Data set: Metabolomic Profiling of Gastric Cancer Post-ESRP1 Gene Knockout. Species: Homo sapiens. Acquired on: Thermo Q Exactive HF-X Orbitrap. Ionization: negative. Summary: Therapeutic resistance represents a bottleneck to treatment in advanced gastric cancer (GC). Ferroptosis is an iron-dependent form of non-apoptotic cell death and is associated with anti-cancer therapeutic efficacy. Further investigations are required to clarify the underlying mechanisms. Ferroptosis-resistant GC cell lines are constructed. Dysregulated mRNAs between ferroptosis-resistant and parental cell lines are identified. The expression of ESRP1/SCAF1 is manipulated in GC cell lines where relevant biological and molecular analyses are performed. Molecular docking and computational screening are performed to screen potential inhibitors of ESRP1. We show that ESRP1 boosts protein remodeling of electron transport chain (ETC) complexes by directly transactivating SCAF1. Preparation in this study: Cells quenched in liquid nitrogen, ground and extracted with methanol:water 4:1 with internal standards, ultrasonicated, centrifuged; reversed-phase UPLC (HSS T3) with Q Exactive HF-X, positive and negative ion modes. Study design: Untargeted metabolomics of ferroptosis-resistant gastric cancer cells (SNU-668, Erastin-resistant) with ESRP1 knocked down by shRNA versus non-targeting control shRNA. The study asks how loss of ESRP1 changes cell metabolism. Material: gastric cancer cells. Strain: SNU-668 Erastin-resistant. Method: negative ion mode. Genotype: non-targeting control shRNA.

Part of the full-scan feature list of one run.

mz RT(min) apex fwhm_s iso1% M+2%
117.0411 1.05 3.4e5 14 - -
240.0509 1.06 1.9e6 5 11 -
358.0177 1.06 1.3e6 5 15 -
440.0213 1.06 4.2e5 5 - -
196.8941 1.06 3.9e5 9 - -
284.0409 1.06 3.7e5 4 - -
373.9574 1.06 2.8e5 5 - -
133.0132 1.06 2.7e6 3 - -
238.0248 1.06 2.4e6 11 10 35
153.8676 1.06 1.3e6 7 - -
300.0251 1.06 9.4e5 7 - -
321.0490 1.06 7.9e5 4 - -
217.0824 1.06 6.1e5 4 - -
199.0718 1.06 5.4e5 5 - -
462.0030 1.06 5.0e5 4 - -
207.8360 1.06 4.9e5 8 - -
216.0427 1.06 4.8e5 5 - -
477.9762 1.06 4.2e5 7 - -
218.0664 1.06 3.5e5 3 - -
273.9891 1.06 2.8e5 5 - -
108.9008 1.07 3.5e6 3 - -
253.9989 1.07 1.3e6 10 15 49
135.8937 1.07 5.3e5 7 - -
315.9989 1.07 4.7e5 9 - -
325.0649 1.07 4.6e5 7 - -
136.8906 1.07 1.4e6 7 - -
246.1092 1.07 6.7e5 4 - -
311.9575 1.07 4.5e5 7 - -
119.0339 1.07 3.4e5 2 - -
295.9834 1.07 3.2e5 7 - -
91.0192 1.08 5.6e5 7 - -
91.0058 1.08 2.8e5 8 - -
197.8072 1.08 1.9e6 7 - -
285.0725 1.08 7.5e5 5 - -
236.8654 1.08 2.8e5 17 - -
303.0830 1.09 2.1e6 4 13 -
199.8043 1.09 9.1e5 7 - -
91.0184 1.09 6.2e5 30 - -
170.8324 1.09 4.1e5 6 - -
131.0532 1.09 4.0e5 8 - -
195.8101 1.09 1.4e6 7 - -
155.8646 1.09 8.5e5 7 - -
88.0393 1.10 1.8e6 10 - -
157.8620 1.10 4.4e5 8 - -
231.0981 1.10 3.8e5 13 - -
195.0503 1.10 2.8e5 11 - -
188.0089 1.10 3.0e5 4 - -
168.8354 1.11 3.2e5 5 - -
226.0067 1.11 3.1e5 10 - -
190.8916 1.11 2.8e5 11 - -
108.9008 1.11 3.4e6 3 - -
96.9669 1.11 5.0e5 5 - -
158.8458 1.11 3.6e5 7 - -
284.7746 1.12 3.4e5 16 - -
230.8574 1.12 3.2e5 34 - -
90.9871 1.13 6.1e5 4 - -
132.9453 1.13 2.8e6 8 - -
89.0201 1.13 4.0e5 4 - -
166.8597 1.13 3.2e5 8 - -
89.0387 1.13 9.5e5 3 - -
91.0185 1.14 5.9e5 3 - -
108.9008 1.15 3.5e6 11 - -
119.9459 1.15 7.3e5 17 - -
256.0591 1.15 4.1e5 9 - -
224.0096 1.15 3.6e5 13 - -
90.9864 1.15 5.8e5 3 - -
132.0292 1.19 2.0e6 2 - -
188.0452 1.19 5.8e5 6 - -
234.0383 1.19 4.6e5 10 - -
128.9585 1.20 1.6e6 6 - -
333.0935 1.20 1.3e6 7 - -
198.0741 1.20 1.0e6 6 - -
172.9849 1.20 3.6e5 10 - -
242.1006 1.20 9.2e5 5 - -
180.9302 1.20 5.1e5 15 - -
115.0197 1.20 2.9e5 9 - -
132.0292 1.21 2.0e6 1 - -
180.9723 1.21 3.0e5 10 - -
104.9527 1.22 2.0e6 9 - -
148.9791 1.22 1.4e6 14 - -
202.0408 1.22 2.9e5 4 - -
128.9585 1.23 1.6e6 4 - -
157.0109 1.23 3.0e6 7 - -
201.0374 1.23 3.1e6 5 - -
164.9562 1.25 2.2e6 8 - -
104.9527 1.25 1.8e6 3 - -
174.0011 1.25 9.1e5 7 - -
171.9461 1.25 7.8e5 11 - -
118.9297 1.26 1.3e6 15 - -
218.0664 1.26 3.2e5 5 - -
187.0412 1.26 1.2e6 6 - -
132.9452 1.27 1.9e6 2 - -
186.0448 1.27 3.8e5 5 - -
164.9562 1.28 2.2e6 4 - -
120.9266 1.28 4.8e5 15 - -
132.0292 1.28 2.3e6 4 - -
243.9677 1.28 4.4e5 6 - -
161.9930 1.28 3.1e5 13 - -
128.9585 1.29 1.2e6 9 - -
222.9153 1.29 3.0e5 15 - -
132.9452 1.30 2.3e6 1 - -
132.0292 1.30 2.3e6 2 - -
104.9527 1.30 1.6e6 9 - -
199.0717 1.30 4.3e5 7 - -
189.0041 1.30 3.2e5 13 - -
80.9737 1.31 3.2e6 7 - -
89.0074 1.31 8.5e5 12 - -
132.9452 1.32 2.4e6 4 - -
131.0452 1.32 1.7e6 10 - -
108.9008 1.33 3.0e6 3 - -
155.8646 1.33 6.2e5 8 - -
201.8013 1.33 3.3e5 2 - -
130.0866 1.33 3.2e6 1 - -
132.0292 1.33 2.4e6 2 - -
82.9708 1.34 1.6e6 7 - -
153.8676 1.34 8.9e5 9 - -
161.0446 1.35 5.4e5 7 - -
211.0007 1.35 2.4e6 2 7 -
133.0132 1.35 1.8e6 6 - -
136.8906 1.35 1.1e6 5 - -
535.1530 1.35 9.1e5 2 23 -
201.0874 1.35 8.0e5 2 - -
373.1722 1.35 7.7e5 2 - -
263.0438 1.35 7.4e5 2 - -
274.1407 1.35 7.4e5 2 - -
351.0343 1.35 5.4e5 3 - -
301.1513 1.35 5.2e5 2 - -
364.1178 1.35 4.7e5 2 - -
379.0866 1.35 4.4e5 3 - -
237.0877 1.35 4.2e5 2 - -
466.0139 1.35 4.2e5 2 - -
278.1141 1.35 3.7e5 2 - -
135.8937 1.35 3.6e5 4 - -
319.1077 1.35 3.4e5 2 - -
388.1833 1.35 3.4e5 2 - -
245.0598 1.35 3.4e5 2 - -
357.1048 1.35 3.4e5 3 - -
366.2138 1.35 2.9e5 2 - -
187.1080 1.36 2.8e6 2 8 -
282.0840 1.36 2.6e6 2 11 -
298.0693 1.36 2.5e6 2 10 -
335.0605 1.36 2.1e6 3 11 -
387.0319 1.36 1.9e6 2 11 -
341.0055 1.36 1.8e6 3 15 40
268.0701 1.36 1.5e6 2 - -
359.1567 1.36 1.4e6 2 17 -
557.1349 1.36 8.7e5 2 - -
628.0705 1.36 7.7e5 2 - -
263.0704 1.36 7.7e5 2 - -
125.0346 1.36 7.5e5 3 - -
332.1459 1.36 7.5e5 3 - -
384.0320 1.36 6.9e5 2 - -
651.0962 1.36 6.0e5 3 - -
331.1619 1.36 5.9e5 2 - -
403.0064 1.36 5.8e5 3 - -
201.1237 1.36 5.8e5 2 - -
288.1199 1.36 5.8e5 2 - -
302.1352 1.36 5.8e5 2 - -
259.1296 1.36 5.8e5 2 - -
92.0243 1.36 5.7e5 2 - -
571.1299 1.36 5.5e5 2 - -
316.1510 1.36 4.5e5 2 - -
615.0935 1.36 4.4e5 2 - -
548.1018 1.36 4.3e5 2 - -
244.1298 1.36 4.3e5 2 - -
408.1519 1.36 4.2e5 2 - -
330.0686 1.36 4.0e5 2 - -
304.1510 1.36 3.8e5 2 - -
420.0087 1.36 3.8e5 3 - -
349.1181 1.36 3.7e5 2 - -
630.1298 1.36 3.7e5 2 - -
667.0912 1.36 3.7e5 3 - -
444.9905 1.36 3.7e5 3 - -
580.2220 1.36 3.5e5 2 - -
160.0429 1.36 3.5e5 2 - -
314.1717 1.36 3.4e5 2 - -
160.0606 1.36 3.2e5 2 - -
444.0321 1.36 3.2e5 2 - -
288.1564 1.36 3.0e5 2 - -
320.0508 1.36 2.9e5 2 - -
315.1667 1.36 2.9e5 2 - -
406.0107 1.36 2.8e5 2 - -
132.0292 1.36 2.5e6 3 - -
382.9902 1.36 7.2e5 3 - -
398.9638 1.36 5.7e5 3 - -
404.0137 1.36 5.5e5 3 - -
318.0606 1.36 5.5e5 3 - -
384.9871 1.36 4.8e5 3 - -
400.9609 1.36 4.4e5 3 - -
302.0658 1.36 3.3e5 3 - -
460.9642 1.36 2.9e5 4 - -
391.9378 1.36 2.8e5 2 - -
134.8936 1.37 3.0e6 5 - -
251.0782 1.38 7.8e5 3 - -
158.8458 1.39 3.8e5 21 - -
230.5293 1.39 5.1e5 4 - -
462.0659 1.40 3.3e6 5 - -
195.8102 1.40 2.1e6 6 - -
199.8043 1.40 1.3e6 6 - -
500.0216 1.40 3.3e5 4 - -
197.8072 1.40 2.4e6 10 - -
164.8352 1.40 1.4e6 23 - -
484.0478 1.40 9.5e5 4 12 -
267.0803 1.40 3.8e5 3 - -
108.9008 1.41 2.7e6 4 - -
115.0390 1.41 4.3e5 7 - -
128.8911 1.41 3.0e5 23 - -
463.0696 1.41 5.4e5 5 26 -
130.0863 1.42 2.7e6 5 - -
293.0544 1.42 1.9e6 3 14 31
257.0776 1.42 7.3e5 4 - -
96.9210 1.43 1.1e6 23 - -
96.9503 1.44 5.6e5 4 - -
130.8882 1.44 3.3e5 22 - -
108.9008 1.46 2.9e6 3 - -
164.9562 1.46 1.7e6 11 - -
131.0340 1.46 7.8e5 7 - -
89.0386 1.46 7.8e5 5 - -
89.0274 1.46 3.1e5 2 - -
186.0448 1.48 2.9e5 14 - -
104.0342 1.48 9.3e5 21 - -
89.0201 1.48 3.2e5 1 - -
104.9528 1.49 1.6e6 7 - -
128.9585 1.49 1.3e6 4 - -
628.0547 1.50 4.1e5 31 - -
131.0452 1.50 1.4e6 3 6 -
158.9776 1.50 1.3e6 7 - -
96.9865 1.50 5.0e5 2 - -
89.0201 1.50 2.9e5 5 - -
130.0863 1.51 2.4e6 7 - -
90.0266 1.51 1.8e6 4 - -
215.8679 1.51 4.2e5 17 - -
243.9677 1.52 5.8e5 12 - -
96.9508 1.52 4.9e5 7 - -
134.8640 1.52 3.4e5 23 - -
174.0012 1.52 4.7e5 12 - -
209.8332 1.52 3.6e5 15 - -
164.9563 1.53 1.5e6 12 - -
207.8361 1.53 8.9e5 17 - -
132.0292 1.53 1.6e6 7 - -
205.8391 1.54 1.1e6 15 - -
157.8620 1.55 6.4e5 18 - -
217.8650 1.55 2.8e5 16 - -
131.0452 1.56 1.3e6 6 - -
96.9669 1.56 4.6e5 2 - -
255.8219 1.56 2.8e5 15 - -
80.9737 1.56 2.6e6 3 - -
158.9776 1.56 1.5e6 4 - -
148.9791 1.56 1.2e6 24 - -
187.0412 1.56 1.1e6 15 - -
201.0374 1.56 9.8e5 15 - -
213.8886 1.56 6.6e5 15 - -
257.8188 1.56 3.3e5 7 - -
157.0109 1.57 1.8e6 30 - -
104.9527 1.57 1.3e6 2 - -
159.8591 1.57 3.7e5 18 - -
91.0182 1.59 6.3e5 3 - -
170.8324 1.59 4.4e5 15 - -
162.9561 1.59 7.5e5 21 - -
215.8857 1.59 4.4e5 15 - -
91.0006 1.59 4.5e5 3 - -
80.9737 1.60 2.5e6 3 - -
132.9453 1.60 1.4e6 5 - -
102.9557 1.61 3.7e6 6 - -
108.9008 1.61 2.1e6 6 - -
341.0265 1.61 5.9e5 8 16 34
148.0428 1.61 3.9e5 17 - -
172.9849 1.61 3.3e5 26 - -
146.9695 1.61 3.4e5 13 - -
192.9752 1.61 3.3e5 15 - -
171.9461 1.61 7.9e5 18 - -
89.0385 1.63 8.9e5 3 - -
295.0931 1.63 4.7e5 7 - -
294.1094 1.63 3.2e5 7 - -
160.9346 1.64 4.1e5 12 - -
90.0266 1.65 2.0e6 16 - -
273.0545 1.66 5.0e5 8 29 51
283.0824 1.66 4.1e5 8 - -
80.9737 1.67 2.1e6 3 - -
152.0756 1.67 4.7e5 8 - -
229.0582 1.67 3.5e5 8 - -
265.0227 1.67 2.9e5 9 - -
96.9869 1.67 2.9e5 2 - -
132.0292 1.67 1.5e6 2 - -
227.0612 1.67 1.0e6 9 - -
170.1055 1.68 1.5e6 8 - -
263.0256 1.68 3.3e5 8 - -
237.0901 1.68 1.7e6 9 - -
243.0352 1.68 2.9e5 8 - -
108.9010 1.68 1.8e6 2 - -
168.0959 1.68 3.6e5 8 - -
281.1164 1.68 3.3e5 6 - -
191.0819 1.69 3.1e5 10 - -
117.0546 1.69 3.4e5 8 - -
80.9737 1.70 2.1e6 2 - -
132.0292 1.70 1.4e6 3 - -
89.0383 1.70 7.4e5 2 - -
259.9913 1.70 4.1e5 15 - -
96.9856 1.70 3.5e5 2 - -
164.1086 1.70 2.8e5 2 - -
253.0641 1.70 5.1e5 8 - -
119.9459 1.71 6.5e5 33 - -
171.0071 1.71 5.0e5 17 - -
289.9442 1.71 3.1e5 14 - -
356.1635 1.71 3.1e5 7 - -
331.1619 1.71 3.0e5 7 - -
249.0489 1.72 3.7e5 7 - -
108.9008 1.73 2.0e6 2 - -
176.0379 1.73 3.7e5 10 - -
96.9862 1.73 3.5e5 5 - -
91.0188 1.73 6.2e5 3 - -
238.0038 1.73 5.8e5 8 - -
132.0292 1.74 1.4e6 3 - -
147.0442 1.74 1.0e6 9 - -
268.0230 1.74 8.6e5 12 - -
257.9941 1.74 5.5e5 13 20 -
351.1320 1.74 5.3e5 6 27 -
115.0197 1.74 4.4e5 14 - -
222.0298 1.74 2.5e6 9 10 34
128.9585 1.74 1.4e6 25 - -
248.0327 1.74 8.3e5 9 17 -
104.9527 1.75 1.3e6 3 - -
90.9859 1.75 5.6e5 1 - -
276.0850 1.76 6.7e5 8 - -
130.0866 1.77 1.9e6 1 - -
278.0518 1.77 7.7e5 11 - -
164.9562 1.77 1.4e6 15 - -
284.0301 1.77 3.5e5 7 - -
333.0935 1.77 3.4e5 9 - -
108.9008 1.77 1.6e6 3 - -
89.0079 1.78 6.9e5 2 - -
270.0202 1.78 4.1e5 12 - -
180.9723 1.78 3.2e5 14 - -
132.9452 1.79 1.0e6 6 - -
132.0292 1.79 1.2e6 1 - -
300.0464 1.79 3.8e5 8 - -
130.0863 1.80 2.0e6 2 - -
89.0384 1.80 6.7e5 3 - -
151.0252 1.81 3.5e6 10 - -
89.0254 1.82 3.3e5 4 - -
108.9008 1.82 1.4e6 2 - -
131.0452 1.84 1.5e6 9 - -
104.0342 1.84 8.6e5 15 - -
80.9737 1.85 1.9e6 9 - -
326.9099 1.85 4.3e5 4 - -
134.8936 1.85 1.1e6 3 - -
324.9128 1.85 4.9e5 3 - -
170.8324 1.85 4.3e5 5 - -
130.0864 1.85 2.0e6 1 - -
132.8668 1.86 4.8e5 10 - -
132.0292 1.87 1.6e6 3 - -
136.8906 1.88 4.1e5 10 - -
153.8676 1.88 1.1e6 12 - -
132.9452 1.89 1.2e6 2 - -
155.8645 1.89 7.3e5 9 - -
131.0452 1.90 1.3e6 6 - -
96.9508 1.90 4.1e5 3 - -
80.9737 1.90 2.0e6 9 - -
132.0292 1.90 1.7e6 2 - -
228.0638 1.90 1.5e6 74 - -
128.0343 1.90 1.4e6 14 - -
96.9859 1.92 3.9e5 2 - -
132.9453 1.93 1.5e6 2 - -
280.0349 1.93 3.0e5 11 - -
108.9008 1.94 8.6e5 1 - -
104.0342 1.94 6.0e5 5 - -
130.0863 1.95 1.9e6 2 - -
176.9351 1.95 3.4e5 17 - -
154.8976 1.95 3.2e5 41 - -
125.8721 1.96 3.3e5 8 - -
132.9452 1.97 1.3e6 2 - -
132.9453 2.00 1.3e6 2 - -
187.0006 2.00 3.0e5 19 - -
134.8936 2.00 6.3e5 2 - -
196.8107 2.01 3.7e5 57 - -
80.9737 2.02 1.8e6 6 - -
130.0866 2.02 1.7e6 1 - -
132.9452 2.03 1.2e6 3 - -
134.8936 2.03 6.1e5 25 - -
198.8077 2.03 5.2e5 37 - -
301.0562 2.03 4.3e5 12 - -
201.8014 2.04 2.2e6 79 - -
130.0863 2.04 1.8e6 6 - -
200.9206 2.04 3.8e5 22 - -
154.9148 2.04 3.0e5 18 - -
130.0866 2.06 1.6e6 1 - -
251.8627 2.06 3.1e5 18 - -
190.8916 2.06 2.8e5 17 - -
93.0068 2.06 5.1e5 138 - -
210.9495 2.07 3.2e5 30 - -
132.9452 2.08 1.2e6 2 - -
193.8149 2.08 1.0e6 80 - -
122.8931 2.08 8.1e5 15 - -
108.9009 2.08 3.8e5 9 - -
159.8592 2.10 1.0e6 56 - -
249.8656 2.10 3.2e5 21 - -
92.9269 2.10 2.0e6 2 - -
217.8828 2.10 2.9e5 20 - -
164.9562 2.11 4.8e5 10 - -
96.9865 2.11 3.0e5 10 - -
